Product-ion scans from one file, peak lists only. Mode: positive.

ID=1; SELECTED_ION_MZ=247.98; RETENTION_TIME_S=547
#  m/e  rel_int [%]
1  117.89  100
2  118.95  4
3  201.00  8
4  229.02  20
5  230.06  21
6  231.02  5
$$$$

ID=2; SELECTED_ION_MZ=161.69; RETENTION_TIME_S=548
#  m/e  rel_int [%]
1  59.86  23
2  83.87  26
3  89.90  28
4  101.88  7
5  102.88  18
6  114.87  15
7  115.88  14
8  129.95  25
9  132.91  32
10  142.94  40
11  143.88  100
12  144.96  3
$$$$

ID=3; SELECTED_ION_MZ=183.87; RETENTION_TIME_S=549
#  m/e  rel_int [%]
1  103.96  11
2  104.92  14
3  114.92  8
4  123.00  8
5  124.95  10
6  136.96  15
7  138.00  34
8  139.99  10
9  141.82  14
10  153.36  10
11  154.97  18
12  156.09  16
13  159.69  7
14  160.38  12
15  162.61  24
16  164.95  100
17  165.94  90
18  166.94  6
19  171.20  23
20  173.92  15
21  174.47  53
22  175.04  9
$$$$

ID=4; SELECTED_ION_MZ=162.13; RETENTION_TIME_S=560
#  m/e  rel_int [%]
1  59.84  24
2  83.91  22
3  89.85  19
4  101.93  8
5  102.91  22
6  114.88  14
7  115.94  12
8  129.95  24
9  132.86  23
10  142.92  29
11  143.91  100
12  145.01  3
$$$$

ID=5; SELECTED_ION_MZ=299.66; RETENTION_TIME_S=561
#  m/e  rel_int [%]
1  167.91  62
2  169.91  26
3  211.02  7
4  253.16  3
5  271.04  9
6  280.98  100
7  282.03  13
$$$$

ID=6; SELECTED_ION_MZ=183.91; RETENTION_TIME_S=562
#  m/e  rel_int [%]
1  96.90  7
2  104.02  9
3  104.90  24
4  114.92  9
5  115.98  10
6  123.03  10
7  124.97  15
8  137.03  11
9  137.92  24
10  139.92  7
11  141.85  21
12  152.93  8
13  154.92  20
14  155.97  26
15  160.54  12
16  162.41  6
17  164.96  69
18  165.92  100
19  171.19  46
20  171.84  9
21  173.87  14
22  174.54  59
$$$$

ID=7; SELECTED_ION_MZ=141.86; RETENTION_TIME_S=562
#  m/e  rel_int [%]
1  59.87  7
2  85.04  8
3  88.78  8
4  95.71  10
5  97.29  15
6  97.85  100
7  98.82  18
8  113.93  84
9  128.94  4
$$$$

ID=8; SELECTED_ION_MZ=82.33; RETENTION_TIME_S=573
#  m/e  rel_int [%]
1  60.88  23
2  69.82  100
3  78.90  45
$$$$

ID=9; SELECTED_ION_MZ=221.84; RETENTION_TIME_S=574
#  m/e  rel_int [%]
1  90.79  5
2  91.85  6
3  162.90  17
4  175.03  23
5  176.06  4
6  177.06  4
7  178.02  4
8  192.95  6
9  194.08  6
10  194.98  3
11  198.90  4
12  200.33  5
13  202.98  100
14  203.98  25
15  204.93  10
16  210.06  6
$$$$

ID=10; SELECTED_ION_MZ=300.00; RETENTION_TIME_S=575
#  m/e  rel_int [%]
1  167.89  73
2  169.93  33
3  211.00  6
4  270.98  12
5  280.95  100
6  281.95  17
$$$$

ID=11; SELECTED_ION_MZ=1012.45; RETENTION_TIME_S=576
#  m/e  rel_int [%]
1  839.28  31
2  840.13  37
3  840.99  16
4  851.31  26
5  881.34  34
6  922.81  22
7  937.45  21
8  938.23  41
9  939.38  35
10  953.53  24
11  964.93  44
12  966.97  38
13  978.00  22
14  979.28  24
15  986.29  22
16  989.14  21
17  990.11  28
18  992.38  41
19  993.03  96
20  993.99  100
21  995.00  19
22  995.60  32
$$$$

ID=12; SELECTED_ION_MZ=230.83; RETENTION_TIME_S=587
#  m/e  rel_int [%]
1  69.86  3
2  114.88  5
3  115.91  4
4  126.92  8
5  158.99  6
6  171.95  3
7  184.02  11
8  185.00  6
9  186.01  100
10  187.03  10
11  200.93  12
12  201.97  6
13  202.97  4
14  212.03  13
15  213.02  25
16  214.00  9
$$$$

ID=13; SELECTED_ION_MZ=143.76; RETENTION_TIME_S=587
#  m/e  rel_int [%]
1  83.86  4
2  96.90  100
3  97.89  13
4  100.92  23
5  101.84  9
6  122.40  22
7  124.89  20
8  125.98  7
9  131.34  46
10  134.35  25
$$$$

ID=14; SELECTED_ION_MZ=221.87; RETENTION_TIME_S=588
#  m/e  rel_int [%]
1  73.92  3
2  90.84  5
3  91.82  8
4  152.90  5
5  158.97  3
6  160.99  3
7  162.88  15
8  175.00  27
9  176.10  12
10  178.02  7
11  179.01  3
12  195.12  5
13  203.01  100
14  204.10  26
15  205.06  5
16  209.74  7
17  210.39  4
18  212.36  3
19  218.29  3
$$$$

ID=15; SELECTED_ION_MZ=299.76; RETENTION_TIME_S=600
#  m/e  rel_int [%]
1  167.89  65
2  169.91  35
3  211.01  6
4  262.98  4
5  271.02  9
6  281.01  100
7  282.07  16
$$$$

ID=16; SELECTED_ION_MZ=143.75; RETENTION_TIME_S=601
#  m/e  rel_int [%]
1  84.01  4
2  96.86  100
3  97.88  15
4  100.91  28
5  101.99  8
6  122.37  18
7  124.88  15
8  125.82  6
9  131.23  40
10  131.88  5
11  133.86  4
12  134.59  24
$$$$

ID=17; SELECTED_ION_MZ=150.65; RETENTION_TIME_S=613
#  m/e  rel_int [%]
1  80.80  4
2  92.91  3
3  101.84  8
4  103.88  44
5  105.91  5
6  109.81  18
7  123.01  7
8  127.79  6
9  129.89  22
10  131.89  97
11  132.89  100
$$$$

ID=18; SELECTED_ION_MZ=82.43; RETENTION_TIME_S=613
#  m/e  rel_int [%]
1  60.90  34
2  69.78  100
3  70.50  5
4  78.74  50
$$$$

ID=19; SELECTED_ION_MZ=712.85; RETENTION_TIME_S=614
#  m/e  rel_int [%]
1  375.01  9
2  393.10  12
3  421.01  24
4  508.97  12
5  520.13  22
6  526.26  18
7  527.99  12
8  544.17  20
9  578.03  15
10  579.30  9
11  582.19  12
12  596.23  26
13  596.94  14
14  628.08  14
15  638.27  15
16  667.31  100
17  668.30  37
18  669.14  24
19  693.19  95
20  694.04  96
21  694.95  72
22  696.12  40
$$$$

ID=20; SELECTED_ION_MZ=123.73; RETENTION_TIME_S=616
#  m/e  rel_int [%]
1  56.85  4
2  69.94  7
3  73.93  6
4  79.96  4
5  80.90  12
6  81.83  16
7  82.82  7
8  94.88  9
9  102.38  4
10  104.79  4
11  105.84  100
12  106.86  59
13  111.18  7
14  112.49  5
15  113.42  9
16  114.31  7
17  123.99  11
$$$$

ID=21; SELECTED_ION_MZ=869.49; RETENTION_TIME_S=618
#  m/e  rel_int [%]
1  406.41  8
2  436.64  4
3  459.09  4
4  475.27  4
5  623.64  4
6  664.18  3
7  665.31  69
8  716.87  9
9  731.55  3
10  751.91  4
11  766.64  4
12  781.45  4
13  815.50  10
14  825.19  14
15  849.90  68
16  850.85  100
17  851.73  13
18  852.31  23
19  852.82  4
$$$$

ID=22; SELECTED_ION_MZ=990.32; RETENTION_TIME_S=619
#  m/e  rel_int [%]
1  428.50  4
2  434.29  5
3  513.50  3
4  573.59  3
5  830.87  4
6  914.69  3
7  944.87  7
8  953.05  15
9  953.77  3
10  970.68  100
11  971.46  54
12  972.03  28
13  972.87  16
$$$$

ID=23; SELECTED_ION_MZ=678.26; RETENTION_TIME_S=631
#  m/e  rel_int [%]
1  303.32  3
2  304.27  4
3  321.27  4
4  322.26  5
5  338.33  84
6  339.29  100
7  340.29  31
$$$$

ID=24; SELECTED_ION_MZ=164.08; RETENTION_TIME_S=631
#  m/e  rel_int [%]
1  62.90  6
2  80.89  27
3  88.92  8
4  92.92  6
5  94.98  11
6  104.91  20
7  105.96  5
8  106.83  100
9  119.97  10
10  120.90  38
11  122.05  15
12  132.01  4
13  133.01  12
14  133.93  8
15  134.95  27
16  136.02  4
17  145.07  33
18  146.10  10
$$$$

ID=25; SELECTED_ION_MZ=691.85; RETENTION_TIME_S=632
#  m/e  rel_int [%]
1  353.05  14
2  510.26  13
3  549.57  14
4  554.94  30
5  571.55  15
6  606.99  17
7  621.94  28
8  622.83  80
9  623.90  50
10  631.34  25
11  644.85  76
12  645.84  41
13  646.67  16
14  647.43  12
15  654.87  17
16  659.75  19
17  662.70  15
18  667.45  17
19  668.32  16
20  672.53  100
21  673.26  84
22  674.14  97
$$$$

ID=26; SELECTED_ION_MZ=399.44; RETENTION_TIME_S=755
#  m/e  rel_int [%]
1  195.09  4
2  206.99  8
3  207.92  3
4  218.95  3
5  229.92  4
6  250.02  51
7  266.07  3
8  269.98  12
9  283.13  5
10  284.08  4
11  298.02  25
12  301.11  3
13  309.00  5
14  339.01  5
15  352.98  4
16  354.14  4
17  356.01  4
18  380.21  34
19  381.15  35
20  382.00  100
21  382.91  10
$$$$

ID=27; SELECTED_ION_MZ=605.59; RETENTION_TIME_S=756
#  m/e  rel_int [%]
1  330.03  32
2  331.04  6
3  348.01  17
4  348.98  3
5  355.02  10
6  557.02  4
7  560.14  10
8  561.12  4
9  572.08  6
10  587.04  100
11  588.07  50
12  589.05  8
$$$$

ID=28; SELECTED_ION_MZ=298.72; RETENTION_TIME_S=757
#  m/e  rel_int [%]
1  167.90  36
2  169.89  18
3  208.04  3
4  211.06  3
5  226.09  5
6  229.87  5
7  238.96  9
8  249.93  3
9  254.00  100
10  255.04  13
11  258.07  3
12  263.00  9
13  265.90  20
14  266.95  5
15  271.08  11
16  280.08  8
17  280.97  85
18  281.92  7
$$$$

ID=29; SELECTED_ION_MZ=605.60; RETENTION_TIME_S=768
#  m/e  rel_int [%]
1  330.01  32
2  331.03  6
3  348.02  15
4  354.94  10
5  557.09  4
6  560.05  9
7  561.08  4
8  572.02  5
9  586.95  100
10  588.03  41
11  589.05  8
$$$$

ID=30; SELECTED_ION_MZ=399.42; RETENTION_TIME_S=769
#  m/e  rel_int [%]
1  195.09  4
2  206.94  5
3  218.99  6
4  229.85  4
5  250.01  100
6  264.10  4
7  265.98  4
8  270.00  11
9  283.12  6
10  284.10  4
11  285.06  3
12  298.04  49
13  301.01  3
14  308.95  5
15  339.11  4
16  352.94  4
17  354.14  7
18  356.14  5
19  380.18  33
20  381.17  31
21  381.95  82
22  382.92  11
$$$$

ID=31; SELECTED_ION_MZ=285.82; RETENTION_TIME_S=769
#  m/e  rel_int [%]
1  140.06  5
2  153.99  6
3  155.91  20
4  167.91  34
5  189.00  8
6  194.84  7
7  200.12  6
8  208.22  6
9  224.87  8
10  226.18  6
11  227.17  4
12  239.25  7
13  240.02  7
14  241.06  5
15  251.25  7
16  255.25  14
17  257.11  11
18  267.05  100
19  268.11  78
20  269.10  30
21  270.97  8
22  277.19  4
$$$$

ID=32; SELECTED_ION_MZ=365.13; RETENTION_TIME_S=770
#  m/e  rel_int [%]
1  171.99  14
2  174.96  25
3  188.97  14
4  213.05  20
5  214.09  100
6  214.91  11
7  216.06  10
8  235.26  7
9  237.13  11
10  249.01  17
11  250.44  7
12  267.04  12
13  294.18  13
14  304.03  13
15  304.85  10
16  305.51  7
17  320.43  25
18  322.23  14
19  337.15  9
20  338.11  7
21  347.16  45
22  348.24  35
$$$$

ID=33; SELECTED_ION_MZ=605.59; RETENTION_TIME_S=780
#  m/e  rel_int [%]
1  329.99  33
2  330.97  6
3  348.03  16
4  355.02  12
5  557.05  5
6  560.06  11
7  561.08  4
8  572.01  6
9  587.04  100
10  588.03  51
11  589.04  9
$$$$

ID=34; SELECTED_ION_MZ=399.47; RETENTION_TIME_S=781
#  m/e  rel_int [%]
1  187.08  3
2  206.98  5
3  218.99  3
4  229.94  4
5  237.21  4
6  250.01  96
7  264.02  4
8  266.15  4
9  269.96  12
10  271.11  4
11  283.12  5
12  284.06  6
13  285.04  4
14  298.00  48
15  301.11  5
16  339.04  4
17  354.27  5
18  356.19  4
19  380.15  31
20  381.14  37
21  381.99  100
22  383.04  11
$$$$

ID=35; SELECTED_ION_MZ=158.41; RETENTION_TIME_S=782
#  m/e  rel_int [%]
1  73.91  14
2  74.88  5
3  98.81  6
4  111.91  25
5  112.92  40
6  113.91  100
7  114.83  7
8  131.84  4
9  140.99  4
$$$$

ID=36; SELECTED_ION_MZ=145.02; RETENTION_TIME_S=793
#  m/e  rel_int [%]
1  57.95  12
2  74.09  11
3  83.99  42
4  84.95  17
5  86.90  21
6  92.57  8
7  97.01  10
8  98.00  47
9  98.91  51
10  100.00  23
11  101.96  26
12  102.98  15
13  115.09  13
14  116.96  25
15  118.11  12
16  118.76  9
17  125.88  100
18  126.92  34
19  128.04  30
20  128.94  43
21  135.54  9
22  142.91  13
$$$$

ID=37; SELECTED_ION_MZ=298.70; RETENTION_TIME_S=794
#  m/e  rel_int [%]
1  139.90  9
2  167.87  43
3  169.97  23
4  208.07  5
5  210.95  3
6  229.91  5
7  238.95  8
8  250.12  3
9  253.95  96
10  255.03  14
11  262.01  6
12  263.15  10
13  265.96  22
14  270.97  13
15  280.04  12
16  280.96  100
17  281.94  11
18  288.68  7
$$$$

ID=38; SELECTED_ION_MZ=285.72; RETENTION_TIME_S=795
#  m/e  rel_int [%]
1  153.87  5
2  155.87  23
3  167.87  46
4  189.17  3
5  208.18  4
6  225.12  5
7  226.03  6
8  227.01  4
9  239.20  5
10  240.91  7
11  251.12  7
12  255.01  14
13  256.00  3
14  256.99  12
15  267.04  100
16  268.13  58
17  269.07  13
18  271.08  4
19  277.18  3
$$$$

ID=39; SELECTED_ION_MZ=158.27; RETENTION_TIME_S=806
#  m/e  rel_int [%]
1  73.87  17
2  74.91  10
3  96.84  3
4  98.75  6
5  101.95  4
6  111.94  45
7  112.90  68
8  113.92  100
9  114.83  9
10  130.88  4
11  131.90  5
12  140.98  5
$$$$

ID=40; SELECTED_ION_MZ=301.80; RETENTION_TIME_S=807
#  m/e  rel_int [%]
1  151.90  8
2  171.91  41
3  258.00  9
4  271.01  4
5  276.06  9
6  278.94  3
7  280.91  6
8  283.08  23
9  284.11  5
10  286.00  7
11  286.92  8
12  293.50  9
13  294.49  100
$$$$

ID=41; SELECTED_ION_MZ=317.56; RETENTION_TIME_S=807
#  m/e  rel_int [%]
1  136.81  5
2  167.88  51
3  169.95  8
4  187.88  83
5  188.98  5
6  200.10  3
7  227.04  4
8  245.02  3
9  257.02  4
10  271.99  4
11  276.09  10
12  281.93  4
13  284.12  3
14  298.14  6
15  299.01  100
16  300.01  23
$$$$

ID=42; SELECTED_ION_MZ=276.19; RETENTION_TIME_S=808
#  m/e  rel_int [%]
1  175.96  5
2  183.81  4
3  189.18  8
4  200.25  8
5  202.32  6
6  212.15  30
7  215.10  8
8  216.08  11
9  216.68  4
10  228.17  3
11  231.06  83
12  232.45  3
13  242.36  5
14  242.93  53
15  243.94  100
16  258.18  52
17  258.97  10
18  276.17  4
$$$$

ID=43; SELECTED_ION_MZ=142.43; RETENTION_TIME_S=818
#  m/e  rel_int [%]
1  59.84  5
2  73.90  55
3  74.89  22
4  75.98  11
5  84.01  3
6  95.89  65
7  96.87  100
8  98.00  16
9  100.91  20
10  113.89  8
11  114.93  5
12  123.90  28
13  124.86  9
14  129.85  4
15  134.48  12
$$$$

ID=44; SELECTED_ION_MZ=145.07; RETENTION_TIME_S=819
#  m/e  rel_int [%]
1  57.87  17
2  59.93  11
3  73.92  5
4  83.95  90
5  84.91  5
6  86.85  17
7  87.92  22
8  96.82  17
9  97.89  94
10  98.83  8
11  99.91  17
12  101.93  18
13  104.05  12
14  113.81  9
15  115.95  6
16  125.87  100
17  126.99  12
18  127.89  48
19  128.99  11
20  132.47  5
21  135.54  26
22  142.76  8
$$$$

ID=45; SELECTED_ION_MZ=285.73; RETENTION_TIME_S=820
#  m/e  rel_int [%]
1  139.95  4
2  153.87  4
3  155.12  6
4  155.93  24
5  165.94  4
6  167.91  53
7  189.04  6
8  194.86  6
9  208.14  6
10  225.04  4
11  226.10  5
12  239.15  6
13  240.16  4
14  241.06  6
15  249.88  4
16  251.00  7
17  255.02  7
18  257.08  10
19  267.04  100
20  268.09  53
21  269.04  15
22  275.90  5
$$$$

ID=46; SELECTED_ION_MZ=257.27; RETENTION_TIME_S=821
#  m/e  rel_int [%]
1  109.95  47
2  120.22  4
3  138.14  4
4  138.91  16
5  158.21  18
6  175.08  14
7  209.98  9
8  212.14  92
9  223.01  9
10  224.00  10
11  226.58  20
12  238.99  8
13  239.99  100
14  241.00  15
15  242.87  3
$$$$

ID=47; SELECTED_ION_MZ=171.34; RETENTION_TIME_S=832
#  m/e  rel_int [%]
1  84.80  12
2  110.00  4
3  110.86  4
4  123.95  6
5  125.03  3
6  126.05  3
7  141.94  3
8  151.91  100
9  152.95  42
10  154.04  5
11  158.82  4
12  161.49  3
$$$$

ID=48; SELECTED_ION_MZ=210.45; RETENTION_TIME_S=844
#  m/e  rel_int [%]
1  69.94  10
2  83.84  19
3  85.91  7
4  124.91  39
5  125.89  13
6  136.03  8
7  152.89  18
8  154.06  6
9  163.94  15
10  164.98  10
11  165.91  29
12  166.99  7
13  168.89  20
14  170.02  6
15  181.03  71
16  182.03  100
17  183.01  48
18  191.18  9
19  191.98  79
20  192.98  60
21  194.03  11
22  201.11  6
$$$$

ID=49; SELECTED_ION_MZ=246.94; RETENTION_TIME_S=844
#  m/e  rel_int [%]
1  117.92  100
2  132.97  4
3  158.87  3
4  173.02  7
5  174.03  3
6  186.00  3
7  191.09  3
8  200.98  10
9  201.95  3
10  203.06  7
11  217.99  7
12  219.09  8
13  228.06  11
14  229.01  46
15  230.01  16
16  231.04  42
17  231.98  4
$$$$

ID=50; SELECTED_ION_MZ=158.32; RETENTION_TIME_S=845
#  m/e  rel_int [%]
1  73.90  16
2  74.93  8
3  98.77  6
4  111.90  26
5  112.91  64
6  113.90  100
7  114.88  5
8  131.95  4
$$$$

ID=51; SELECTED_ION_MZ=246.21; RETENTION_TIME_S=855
#  m/e  rel_int [%]
1  99.88  15
2  117.95  31
3  119.90  37
4  154.96  13
5  155.95  12
6  169.84  13
7  173.16  13
8  181.05  100
9  184.95  20
10  186.08  13
11  187.00  11
12  199.96  16
13  201.02  13
14  217.03  91
15  218.01  23
16  219.03  16
17  226.99  64
18  228.05  58
19  229.04  66
20  229.99  93
21  231.04  16
22  231.96  12
$$$$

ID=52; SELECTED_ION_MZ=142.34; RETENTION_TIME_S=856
#  m/e  rel_int [%]
1  73.94  26
2  74.93  75
3  95.89  31
4  96.87  100
5  114.78  3
6  122.87  5
7  123.88  4
$$$$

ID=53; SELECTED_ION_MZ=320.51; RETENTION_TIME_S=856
#  m/e  rel_int [%]
1  140.03  5
2  158.77  6
3  188.06  13
4  189.00  4
5  189.89  65
6  191.07  6
7  191.96  100
8  201.12  4
9  203.97  26
10  229.03  4
11  245.98  8
12  258.98  5
13  260.01  5
14  261.06  18
15  262.06  4
16  275.14  4
17  301.09  44
18  301.99  32
19  303.01  78
20  304.02  16
$$$$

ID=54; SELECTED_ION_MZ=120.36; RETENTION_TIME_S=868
#  m/e  rel_int [%]
1  57.82  24
2  58.83  60
3  59.81  26
4  73.82  100
5  101.83  66
6  102.92  5
7  107.79  9
$$$$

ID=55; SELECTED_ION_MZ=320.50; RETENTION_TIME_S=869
#  m/e  rel_int [%]
1  139.94  9
2  158.85  11
3  167.94  4
4  187.94  12
5  188.92  5
6  189.88  69
7  191.11  10
8  191.94  100
9  201.08  5
10  204.06  20
11  204.94  5
12  245.98  8
13  260.05  6
14  261.07  16
15  261.94  5
16  275.16  7
17  276.11  5
18  301.05  54
19  302.05  28
20  303.04  74
21  304.08  15
22  312.07  10
$$$$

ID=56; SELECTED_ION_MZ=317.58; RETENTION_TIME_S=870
#  m/e  rel_int [%]
1  151.89  4
2  167.91  39
3  187.93  75
4  196.04  16
5  197.04  3
6  200.95  3
7  205.94  6
8  256.90  5
9  271.12  5
10  272.17  5
11  273.12  9
12  274.14  5
13  280.06  5
14  284.26  3
15  289.06  4
16  298.13  24
17  299.04  100
18  300.04  21
19  307.39  3
$$$$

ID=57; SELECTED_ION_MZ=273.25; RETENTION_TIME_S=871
#  m/e  rel_int [%]
1  103.82  62
2  109.86  20
3  143.11  40
4  156.32  15
5  173.13  79
6  174.13  70
7  185.87  12
8  200.09  31
9  206.29  71
10  213.00  16
11  214.01  86
12  224.08  44
13  225.95  12
14  229.05  14
15  230.42  10
16  246.91  5
17  254.11  83
18  255.09  38
19  256.12  100
20  257.58  76
21  264.00  18
$$$$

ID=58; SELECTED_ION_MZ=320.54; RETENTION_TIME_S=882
#  m/e  rel_int [%]
1  139.98  12
2  158.87  9
3  188.03  11
4  188.95  3
5  189.89  56
6  191.05  4
7  191.89  100
8  201.07  6
9  203.98  14
10  246.09  4
11  259.96  5
12  260.98  18
13  274.98  5
14  276.02  6
15  277.05  5
16  301.10  24
17  302.04  19
18  303.05  64
19  304.02  12
$$$$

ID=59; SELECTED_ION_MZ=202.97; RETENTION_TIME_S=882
#  m/e  rel_int [%]
1  73.81  77
2  83.79  3
3  84.46  5
4  88.00  9
5  97.96  6
6  113.03  15
7  117.94  23
8  118.63  3
9  129.07  4
10  142.93  76
11  156.15  5
12  156.82  5
13  157.99  13
14  161.06  5
15  171.96  9
16  173.98  6
17  174.81  8
18  175.38  4
19  184.11  6
20  184.89  100
21  185.57  11
22  186.13  9
$$$$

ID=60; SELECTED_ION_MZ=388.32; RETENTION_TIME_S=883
#  m/e  rel_int [%]
1  117.91  43
2  175.02  11
3  225.03  9
4  226.94  13
5  256.08  10
6  258.08  9
7  269.01  11
8  270.12  100
9  272.12  21
10  272.99  11
11  274.11  11
12  298.11  8
13  327.98  15
14  342.14  10
15  343.00  34
16  344.04  43
17  345.01  18
18  352.09  9
19  359.09  11
20  369.15  68
21  370.12  36
22  371.12  40
$$$$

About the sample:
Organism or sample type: Streptomyces roseosporus
Instrument: LTQ FT
Preparation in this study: Colonies on agar analysed directly by nanoDESI-MS on an LTQ FT instrument, polar extraction solvent, sampled at days 2, 3 and 4.
Treatment: actinobacterial signaling metabolite (HYM)
Extract: polar
Material: colony on agar
Medium: agar medium
Time: day 3
Method: nanoDESI-MS, LTQ FT
Title: Streptomyces roseosporus vs. bacterial signaling metabolite
